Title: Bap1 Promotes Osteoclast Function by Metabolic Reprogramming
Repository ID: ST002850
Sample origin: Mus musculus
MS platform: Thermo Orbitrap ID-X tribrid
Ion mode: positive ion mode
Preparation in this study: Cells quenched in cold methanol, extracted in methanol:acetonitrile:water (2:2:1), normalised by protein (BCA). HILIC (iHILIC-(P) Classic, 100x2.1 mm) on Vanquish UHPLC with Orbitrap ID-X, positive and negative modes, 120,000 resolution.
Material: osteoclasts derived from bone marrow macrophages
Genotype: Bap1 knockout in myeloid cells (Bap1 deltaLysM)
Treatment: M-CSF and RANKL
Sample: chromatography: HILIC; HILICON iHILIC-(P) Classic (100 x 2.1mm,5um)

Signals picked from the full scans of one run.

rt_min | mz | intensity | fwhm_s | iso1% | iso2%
11.60 | 111.080 | 4.6e3 | 13 | - | -
11.60 | 121.076 | 4.6e3 | 100 | - | -
11.60 | 115.075 | 4.4e3 | 44 | - | -
11.60 | 382.869 | 4.3e3 | 8 | - | -
11.60 | 157.097 | 4.3e3 | 31 | - | -
11.60 | 160.087 | 4.2e3 | 81 | - | -
11.60 | 144.102 | 3.0e3 | 23 | - | -
11.63 | 146.165 | 9.0e4 | 36 | 5 | -
11.63 | 102.128 | 5.2e4 | 12 | - | -
11.63 | 124.087 | 4.9e4 | 45 | - | -
11.63 | 158.165 | 4.2e3 | 8 | - | -
11.63 | 169.134 | 2.6e3 | 10 | - | -
11.67 | 92.037 | 1.5e5 | 36 | - | -
11.67 | 157.170 | 1.1e5 | 38 | - | -
11.67 | 188.070 | 5.9e3 | 50 | - | -
11.67 | 122.060 | 3.1e3 | 12 | - | -
11.67 | 201.160 | 3.0e3 | 12 | - | -
11.70 | 250.178 | 3.1e3 | 15 | - | -
11.73 | 242.917 | 1.4e5 | 25 | - | -
11.76 | 264.899 | 1.4e5 | 20 | - | -
11.76 | 123.056 | 1.3e5 | 9 | - | -
11.76 | 286.881 | 7.6e4 | 23 | - | -
11.76 | 538.828 | 1.4e4 | 21 | - | -
11.76 | 202.925 | 1.4e4 | 12 | - | -
11.76 | 516.846 | 1.3e4 | 14 | - | -
11.76 | 274.924 | 1.1e4 | 12 | - | -
11.76 | 684.811 | 1.1e4 | 11 | - | -
11.76 | 622.810 | 1.0e4 | 13 | - | -
11.79 | 326.874 | 3.7e4 | 22 | - | -
11.79 | 370.863 | 2.7e4 | 14 | - | -
11.79 | 392.845 | 2.1e4 | 12 | - | -
11.79 | 581.837 | 1.7e4 | 12 | - | -
11.79 | 718.803 | 1.5e4 | 9 | - | -
11.79 | 454.846 | 1.3e4 | 23 | - | -
11.79 | 158.173 | 1.3e4 | 28 | - | -
11.79 | 844.775 | 1.2e4 | 10 | - | -
11.79 | 168.952 | 1.2e4 | 14 | - | -
11.79 | 332.869 | 1.1e4 | 7 | - | -
11.79 | 348.881 | 1.1e4 | 14 | - | -
11.79 | 128.943 | 1.0e4 | 17 | - | -
11.79 | 217.105 | 6.1e3 | 16 | - | -
11.82 | 676.811 | 1.6e5 | 10 | 10 | -
11.82 | 548.865 | 1.6e5 | 10 | 7 | -
11.82 | 464.883 | 1.5e5 | 10 | - | -
11.82 | 716.830 | 1.4e5 | 10 | 10 | 7
11.82 | 800.812 | 9.6e4 | 10 | - | -
11.82 | 738.812 | 8.3e4 | 10 | - | -
11.82 | 316.921 | 7.2e4 | 12 | - | -
11.82 | 822.793 | 6.1e4 | 10 | - | -
11.82 | 250.949 | 5.5e4 | 12 | - | -
11.82 | 884.794 | 5.1e4 | 10 | - | -
11.82 | 636.793 | 4.6e4 | 10 | - | -
11.82 | 610.866 | 4.5e4 | 12 | - | -
11.82 | 234.912 | 4.3e4 | 14 | - | -
11.82 | 234.925 | 4.3e4 | 9 | - | -
11.82 | 128.960 | 4.2e4 | 10 | - | -
11.82 | 760.793 | 4.1e4 | 10 | - | -
11.82 | 778.830 | 3.6e4 | 10 | - | -
11.82 | 906.776 | 3.6e4 | 9 | - | -
11.82 | 128.948 | 3.5e4 | 12 | - | -
11.82 | 274.903 | 3.4e4 | 10 | - | -
11.82 | 128.947 | 2.8e4 | 9 | - | -
11.82 | 168.950 | 2.6e4 | 14 | - | -
11.82 | 665.820 | 2.5e4 | 10 | - | -
11.82 | 685.830 | 2.4e4 | 7 | - | -
11.82 | 292.876 | 2.3e4 | 9 | - | -
11.82 | 340.895 | 2.3e4 | 9 | - | -
11.82 | 302.905 | 2.1e4 | 12 | - | -
11.82 | 400.903 | 1.9e4 | 14 | - | -
11.82 | 696.820 | 1.8e4 | 9 | - | -
11.82 | 212.936 | 1.8e4 | 14 | - | -
11.82 | 623.830 | 1.7e4 | 10 | - | -
11.82 | 658.775 | 1.6e4 | 9 | - | -
11.82 | 128.964 | 1.5e4 | 14 | - | -
11.82 | 476.827 | 1.4e4 | 9 | - | -
11.82 | 643.839 | 1.1e4 | 7 | - | -
11.82 | 342.898 | 1.0e4 | 9 | - | -
11.82 | 506.867 | 1.0e4 | 5 | - | -
11.82 | 226.905 | 9.1e3 | 10 | - | -
11.82 | 128.941 | 8.8e3 | 12 | - | -
11.82 | 853.794 | 7.9e3 | 9 | - | -
11.82 | 706.794 | 7.9e3 | 14 | - | -
11.82 | 274.935 | 7.0e3 | 9 | - | -
11.85 | 526.883 | 1.4e5 | 12 | 10 | -
11.85 | 614.811 | 1.4e5 | 10 | 9 | -
11.85 | 130.958 | 1.3e5 | 12 | - | -
11.85 | 552.811 | 1.2e5 | 10 | - | -
11.85 | 698.793 | 9.9e4 | 10 | - | -
11.85 | 252.928 | 9.7e4 | 12 | - | -
11.85 | 358.893 | 7.4e4 | 12 | - | -
11.85 | 422.885 | 6.8e4 | 10 | - | -
11.85 | 694.848 | 6.5e4 | 10 | - | -
11.85 | 296.918 | 6.5e4 | 12 | - | -
11.85 | 173.479 | 6.2e4 | 14 | - | -
11.85 | 160.900 | 6.0e4 | 14 | - | -
11.85 | 234.911 | 5.3e4 | 12 | - | -
11.85 | 356.913 | 4.4e4 | 12 | - | -
11.85 | 104.992 | 4.2e4 | 15 | - | -
11.85 | 128.959 | 3.8e4 | 15 | - | -
11.85 | 314.903 | 3.1e4 | 9 | - | -
